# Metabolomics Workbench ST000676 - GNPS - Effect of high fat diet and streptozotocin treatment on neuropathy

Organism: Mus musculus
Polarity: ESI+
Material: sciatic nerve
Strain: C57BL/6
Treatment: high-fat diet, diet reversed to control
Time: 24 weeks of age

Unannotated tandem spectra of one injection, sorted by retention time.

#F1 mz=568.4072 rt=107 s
intense (20-100%): m/z 510.354 184.073
moderate (5-20%): m/z 568.410
faint (0-5%): m/z 525.231

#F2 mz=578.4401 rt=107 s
intense (20-100%): m/z 578.442 518.255 457.203 300.290 282.280
faint (0-5%): m/z 540.228 535.246 519.258 518.335 517.165 475.232 475.219 457.237 301.141 283.272 279.092 252.267 136.932

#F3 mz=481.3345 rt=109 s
intense (20-100%): m/z 340.292
moderate (5-20%): m/z 463.301 339.289
faint (0-5%): m/z 420.259 309.297

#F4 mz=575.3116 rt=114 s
intense (20-100%): m/z 575.315
moderate (5-20%): m/z 297.242 280.163 279.157 205.084 149.023 59.063
faint (0-5%): m/z 523.897 517.277 515.302 515.278 493.366 493.332 301.147 297.190 296.187 206.089 150.027

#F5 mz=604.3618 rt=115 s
intense (20-100%): m/z 604.366
moderate (5-20%): m/z 507.433 441.321 326.211 325.216 228.268 88.113
faint (0-5%): m/z 569.407 563.307 544.232 515.169 515.153 455.328 441.235 326.337 326.222 302.152 301.140

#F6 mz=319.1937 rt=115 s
intense (20-100%): m/z 319.193
faint (0-5%): m/z 302.247 301.303 301.212 270.228 203.093 175.107 157.048 154.927 151.097 147.053 133.097 99.082 95.092

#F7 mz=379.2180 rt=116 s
intense (20-100%): m/z 319.195
moderate (5-20%): m/z 361.313 320.198 232.078
faint (0-5%): m/z 323.178 250.102 250.082 214.944 101.108

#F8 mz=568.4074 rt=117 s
intense (20-100%): m/z 510.357
moderate (5-20%): m/z 568.412 492.346 184.073
faint (0-5%): m/z 104.107

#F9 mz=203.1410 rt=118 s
intense (20-100%): m/z 203.144 135.080 107.050
moderate (5-20%): m/z 133.065 81.073
faint (0-5%): m/z 175.114 161.096 149.093 146.076 143.058 121.063 120.058 102.091 101.011 91.058 82.999 79.056 77.042

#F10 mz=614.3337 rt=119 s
intense (20-100%): m/z 614.339 532.339 473.262 451.220 415.258
moderate (5-20%): m/z 597.460 554.328 133.086 104.107
faint (0-5%): m/z 327.300 221.130 177.116 146.982 89.061

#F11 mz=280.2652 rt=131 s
intense (20-100%): m/z 150.026 149.023
moderate (5-20%): m/z 206.089 205.086
faint (0-5%): m/z 280.264 122.031 121.028

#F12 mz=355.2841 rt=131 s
intense (20-100%): m/z 355.281 295.195
moderate (5-20%): m/z 338.341 337.366 337.320 337.303 263.238 245.230 163.153
faint (0-5%): m/z 338.364 323.253 321.292 313.193 299.119 205.089 149.022 121.095 59.062

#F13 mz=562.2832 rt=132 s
intense (20-100%): m/z 502.263 441.210
moderate (5-20%): m/z 503.238 501.171
faint (0-5%): m/z 545.366 524.250 501.246 482.405 459.209 284.324 284.291 162.952

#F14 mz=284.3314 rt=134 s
intense (20-100%): m/z 284.331
moderate (5-20%): m/z 239.240
faint (0-5%): m/z 267.228 266.287 249.172 242.111 239.137 199.180 172.177 172.039 171.022 158.158 121.103 95.089 83.086 81.071 60.087 57.072

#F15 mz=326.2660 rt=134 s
intense (20-100%): m/z 326.270 309.283 309.232 308.332 308.260 298.308 285.237 285.174 284.266 266.288
moderate (5-20%): m/z 309.159 308.293 280.298 264.260 230.174 155.032 102.093 88.114

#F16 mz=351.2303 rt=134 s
intense (20-100%): m/z 351.230
moderate (5-20%): m/z 334.306 310.177 239.198 127.073
faint (0-5%): m/z 333.318 332.949 316.289 310.163 278.190 268.160 191.182 149.060 126.024 109.101

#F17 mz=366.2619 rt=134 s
intense (20-100%): m/z 366.263 88.113
moderate (5-20%): m/z 349.208
faint (0-5%): m/z 348.297 331.278 306.249 279.094 88.081

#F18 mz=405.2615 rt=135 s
intense (20-100%): m/z 345.209 149.025
moderate (5-20%): m/z 364.082 145.119
faint (0-5%): m/z 388.307 388.193 370.291 261.146 260.190 147.124 105.070 59.065

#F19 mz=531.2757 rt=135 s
intense (20-100%): m/z 531.278 119.085
moderate (5-20%): m/z 496.385 471.157
faint (0-5%): m/z 529.577 514.357 472.293 471.188 411.194 307.111 274.279 157.051 133.072 113.061 59.065

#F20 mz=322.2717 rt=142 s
intense (20-100%): m/z 322.271
moderate (5-20%): m/z 305.275 305.241 262.981 239.157 220.990 135.077
faint (0-5%): m/z 304.207 287.152 280.159 243.207 197.102 155.072 151.102 130.047 122.096 84.079 59.063

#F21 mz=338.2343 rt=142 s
intense (20-100%): m/z 60.082 59.063
moderate (5-20%): m/z 293.210 280.089 279.156 278.278 266.283 254.186 149.025 84.080 60.065
faint (0-5%): m/z 320.253 279.087 278.296 255.189 205.084 127.090 81.070

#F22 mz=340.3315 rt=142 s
intense (20-100%): m/z 282.276 59.062
moderate (5-20%): m/z 323.247 322.333 322.278
faint (0-5%): m/z 323.299 312.342 305.290 298.311 256.972 213.126 123.123 109.102

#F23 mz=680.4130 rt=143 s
intense (20-100%): m/z 680.414 663.448 607.388 495.406
moderate (5-20%): m/z 662.398 620.292 620.270 551.321 495.268
faint (0-5%): m/z 564.400 562.317 439.222 383.141 341.303

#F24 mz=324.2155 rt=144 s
intense (20-100%): m/z 324.214 279.158 205.083 149.022
moderate (5-20%): m/z 307.191 306.280 289.204
faint (0-5%): m/z 307.285 307.254 289.133 223.109 174.100 113.064 109.098 101.062

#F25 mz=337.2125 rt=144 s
intense (20-100%): m/z 337.217 59.063
moderate (5-20%): m/z 310.310 279.092
faint (0-5%): m/z 319.283 319.255

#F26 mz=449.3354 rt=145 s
intense (20-100%): m/z 59.063
moderate (5-20%): m/z 431.344 431.255 414.288 391.358 389.017 376.254 347.260 329.199 171.153
faint (0-5%): m/z 447.833 391.381 389.250 371.244 345.220 307.253 149.026 88.116

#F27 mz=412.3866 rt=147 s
intense (20-100%): m/z 412.388 376.312
moderate (5-20%): m/z 395.379 395.340 395.274 395.248 394.366 377.352 371.221 59.062
faint (0-5%): m/z 377.239 376.341 371.235 366.372 349.279 327.245 100.112 88.113

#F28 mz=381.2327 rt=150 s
intense (20-100%): m/z 321.209
faint (0-5%): m/z 364.319 363.327 339.222 322.219 320.187 102.130

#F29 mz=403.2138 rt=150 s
intense (20-100%): m/z 403.213 321.211
moderate (5-20%): m/z 362.245 361.206 343.199 343.121
faint (0-5%): m/z 386.328 386.254 385.328 368.326 343.300 343.214 158.123 149.021 135.116 125.109 88.110 59.063

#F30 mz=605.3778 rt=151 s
intense (20-100%): m/z 327.228 301.140
moderate (5-20%): m/z 544.200 488.281 327.303
faint (0-5%): m/z 561.229 322.210 321.217 59.062

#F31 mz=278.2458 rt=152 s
intense (20-100%): m/z 278.245 158.012 149.024
moderate (5-20%): m/z 261.242 243.116 218.152 218.035 205.082 98.976
faint (0-5%): m/z 261.132 261.113 243.142 232.161 218.067 151.083 123.076 121.026 115.070

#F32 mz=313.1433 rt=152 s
intense (20-100%): m/z 313.146 205.085 149.024 91.055
moderate (5-20%): m/z 268.270
faint (0-5%): m/z 281.256 267.263 263.238 239.071 239.059 149.065 121.029 109.104 95.087 57.071

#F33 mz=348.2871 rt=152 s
intense (20-100%): m/z 348.291 331.285 313.275
moderate (5-20%): m/z 239.233
faint (0-5%): m/z 331.185 331.165 330.997 330.314 313.230 313.199 274.255 257.255 252.997 247.123 183.175 98.982 85.101 71.088

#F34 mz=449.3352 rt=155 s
intense (20-100%): m/z 449.336 59.063
faint (0-5%): m/z 431.330 415.367 414.332 413.340 405.027 389.255 382.389 368.334 289.220 285.212 140.142 88.115 74.097

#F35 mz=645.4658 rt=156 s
intense (20-100%): m/z 645.465
moderate (5-20%): m/z 636.957
faint (0-5%): m/z 643.411 628.426 628.391 585.311 585.196 583.267 547.351 460.284 376.325 367.249 367.211 265.171 221.138 177.109 133.091 89.059

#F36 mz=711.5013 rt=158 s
intense (20-100%): m/z 711.494
moderate (5-20%): m/z 702.997 526.432
faint (0-5%): m/z 709.253 651.483 651.462 651.233 526.411 526.402 525.425 525.411 363.797 133.090 126.094 117.091 89.060 74.095

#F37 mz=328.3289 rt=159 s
intense (20-100%): m/z 328.328 311.294 310.312 59.062
moderate (5-20%): m/z 292.299 280.300 270.281
faint (0-5%): m/z 311.228 311.219 311.181 310.347 279.237 275.210 268.258 229.102 95.088 93.069 83.086

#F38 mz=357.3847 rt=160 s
intense (20-100%): m/z 339.381 88.112
moderate (5-20%): m/z 340.349 340.285 339.285 274.144 270.278 256.955 102.126 59.062
faint (0-5%): m/z 339.296 310.349 284.242

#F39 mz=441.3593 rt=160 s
intense (20-100%): m/z 441.357 383.306 321.212
moderate (5-20%): m/z 423.381 423.305 381.244 380.958 88.115 59.063
faint (0-5%): m/z 423.361 423.256 406.385 383.348 381.223

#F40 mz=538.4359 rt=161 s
intense (20-100%): m/z 502.458
moderate (5-20%): m/z 538.440 184.074
faint (0-5%): m/z 520.380 503.400 397.320

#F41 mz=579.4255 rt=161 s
intense (20-100%): m/z 301.139
moderate (5-20%): m/z 579.423
faint (0-5%): m/z 570.915 301.084

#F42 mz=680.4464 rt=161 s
intense (20-100%): m/z 680.440 663.453 607.391 495.401
moderate (5-20%): m/z 662.398 551.329 495.267 184.076
faint (0-5%): m/z 661.354 439.210 383.140

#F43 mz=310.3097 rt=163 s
intense (20-100%): m/z 310.313 293.176
moderate (5-20%): m/z 250.177 149.023
faint (0-5%): m/z 293.233 293.225 292.300 292.268 274.268 268.171 268.138 265.250 265.178 251.176 250.246 209.119 205.099 101.056

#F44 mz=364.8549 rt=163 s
intense (20-100%): m/z 364.852 350.197 347.312 265.099 253.097 252.088 251.080 238.073 235.086 140.140
moderate (5-20%): m/z 347.234 305.239 266.102 248.076 236.068 223.086 151.098 58.069

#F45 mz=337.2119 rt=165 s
intense (20-100%): m/z 337.215 59.063
faint (0-5%): m/z 279.093

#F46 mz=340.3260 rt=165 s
intense (20-100%): m/z 340.326 323.297 322.347 59.062
moderate (5-20%): m/z 323.274 323.215 322.319 322.303 305.275 305.243 298.186 239.135 150.099
faint (0-5%): m/z 299.163 282.291 282.272 267.265 101.060

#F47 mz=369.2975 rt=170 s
intense (20-100%): m/z 369.294
moderate (5-20%): m/z 327.193 309.209 199.123 89.116
faint (0-5%): m/z 352.315 351.324 313.218 309.186 301.133 256.300 229.159 198.183 197.123 155.076 88.110 71.050 59.063

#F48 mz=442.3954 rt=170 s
intense (20-100%): m/z 425.388 425.186 407.265 393.345 384.387 384.309 382.240 327.294 59.064
moderate (5-20%): m/z 425.307 407.350 407.333 384.348 323.238 123.115 95.087 88.110 85.026

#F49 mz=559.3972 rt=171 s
intense (20-100%): m/z 281.308 281.133 280.299 257.292 256.293 59.073 59.061
moderate (5-20%): m/z 256.304

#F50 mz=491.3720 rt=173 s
intense (20-100%): m/z 491.367 482.858
moderate (5-20%): m/z 489.722 474.383 474.347 474.293 459.285 448.284 418.266 362.195 177.113 133.085
faint (0-5%): m/z 474.317 418.205 133.092 101.108 89.062 59.063

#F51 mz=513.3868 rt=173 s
intense (20-100%): m/z 513.386 504.863
moderate (5-20%): m/z 504.883 478.425 478.400 452.258 328.200 256.298 240.225 177.111 133.085
faint (0-5%): m/z 496.349 453.201 349.007 257.306 240.243 89.059 59.062

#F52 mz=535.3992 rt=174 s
intense (20-100%): m/z 257.303 256.299
moderate (5-20%): m/z 535.399
faint (0-5%): m/z 526.886 394.340

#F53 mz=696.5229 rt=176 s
intense (20-100%): m/z 696.531 309.277 256.297
moderate (5-20%): m/z 679.518 679.480 581.571 581.553 581.529
faint (0-5%): m/z 257.302 89.060

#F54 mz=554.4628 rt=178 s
intense (20-100%): m/z 554.463 537.435 371.100 355.070
moderate (5-20%): m/z 281.050 266.996 256.298 223.063 207.031
faint (0-5%): m/z 537.163 537.139 536.407 513.287 341.015 327.205 297.077 177.112 133.083

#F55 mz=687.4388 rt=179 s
intense (20-100%): m/z 687.445 678.929
moderate (5-20%): m/z 615.861 409.311 291.232
faint (0-5%): m/z 679.430 670.466 670.431 627.288 571.248 408.314 392.303 392.287 391.278 222.181 165.089 149.023 121.064

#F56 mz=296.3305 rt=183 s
intense (20-100%): m/z 296.331 279.160 149.023
moderate (5-20%): m/z 205.085
faint (0-5%): m/z 121.028

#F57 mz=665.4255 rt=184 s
intense (20-100%): m/z 656.918
moderate (5-20%): m/z 657.423
faint (0-5%): m/z 654.817 609.273 593.891 593.836 550.514 291.235 273.212 257.074 256.298 247.208 247.200 245.195 184.065 165.089 85.101 71.087

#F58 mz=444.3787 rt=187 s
intense (20-100%): m/z 444.380 310.215 59.063
moderate (5-20%): m/z 309.212
faint (0-5%): m/z 427.376 427.345 426.342 409.373 409.345 384.262 384.245 366.249 363.285 351.302 325.310 324.230 311.290 185.121

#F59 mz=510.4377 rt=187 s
intense (20-100%): m/z 510.434 493.408 450.277 184.074
moderate (5-20%): m/z 492.350 475.422 449.254 369.329 367.279 356.382 256.298 133.087 104.106 88.113
faint (0-5%): m/z 433.278 215.120 124.999 99.118

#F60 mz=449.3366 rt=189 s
intense (20-100%): m/z 449.331 389.265 367.282
moderate (5-20%): m/z 315.222 104.992 59.062
faint (0-5%): m/z 389.297

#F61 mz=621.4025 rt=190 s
intense (20-100%): m/z 621.401 612.903
moderate (5-20%): m/z 609.347 367.290 366.339 343.380 342.370 291.231
faint (0-5%): m/z 613.392 561.189 561.149 549.806 538.244 326.313 325.364 291.246 165.084 71.088

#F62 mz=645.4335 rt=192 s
intense (20-100%): m/z 645.441 301.140
moderate (5-20%): m/z 367.284
faint (0-5%): m/z 301.075

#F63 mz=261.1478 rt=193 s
intense (20-100%): m/z 261.151 233.220 161.117 159.994 158.998 148.106 147.105 141.003 140.000 119.077 98.976
moderate (5-20%): m/z 201.059 160.037 158.991 119.072 99.979

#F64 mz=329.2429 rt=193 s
intense (20-100%): m/z 329.243
moderate (5-20%): m/z 312.298 311.347
faint (0-5%): m/z 312.326 311.301 270.280 269.300 252.997 250.999 217.168 189.127 176.986 174.990 163.112 135.080 98.985 86.107 71.088

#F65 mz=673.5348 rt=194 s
intense (20-100%): m/z 673.536 329.242
moderate (5-20%): m/z 367.281
faint (0-5%): m/z 656.450 638.465 613.510 389.262 328.208

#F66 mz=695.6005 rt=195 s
intense (20-100%): m/z 695.603 351.308
moderate (5-20%): m/z 580.532
faint (0-5%): m/z 677.456 367.277 350.309 350.291 350.198

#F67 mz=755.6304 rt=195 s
intense (20-100%): m/z 755.620 695.517 411.249 329.243
moderate (5-20%): m/z 738.538 737.426 695.413 370.405 59.062
faint (0-5%): m/z 410.336

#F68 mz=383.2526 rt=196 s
intense (20-100%): m/z 383.254 323.227 301.141
faint (0-5%): m/z 366.369 365.357 365.321 355.382 341.233 324.228 309.216 81.072

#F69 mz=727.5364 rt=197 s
intense (20-100%): m/z 727.527 667.519
moderate (5-20%): m/z 607.500 443.265 383.253 342.373 309.209
faint (0-5%): m/z 689.493 323.228 301.145

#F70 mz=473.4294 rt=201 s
intense (20-100%): m/z 473.427 413.261 301.135 88.113 59.063
moderate (5-20%): m/z 456.333 414.267 353.213 282.318 271.332 195.097
faint (0-5%): m/z 456.371 415.279 386.274 361.187 189.008

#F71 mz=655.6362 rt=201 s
intense (20-100%): m/z 655.633 270.315
moderate (5-20%): m/z 638.353 638.326
faint (0-5%): m/z 582.261 377.317

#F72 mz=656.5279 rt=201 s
intense (20-100%): m/z 656.529 271.321 270.313
moderate (5-20%): m/z 639.509 639.428 639.313
faint (0-5%): m/z 639.356 583.298 351.204 270.338 133.082

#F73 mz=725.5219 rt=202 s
intense (20-100%): m/z 725.522
moderate (5-20%): m/z 530.479 413.258 335.124
faint (0-5%): m/z 717.043 716.977 708.463 665.512 665.217 529.975 474.422 473.922 447.228 413.278 381.303 270.326 177.107 133.086

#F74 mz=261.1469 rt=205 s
intense (20-100%): m/z 220.092 201.037 160.034 160.005 159.037 158.996 141.003 98.976
moderate (5-20%): m/z 201.060 181.157 140.005 99.977
faint (0-5%): m/z 147.101 124.116
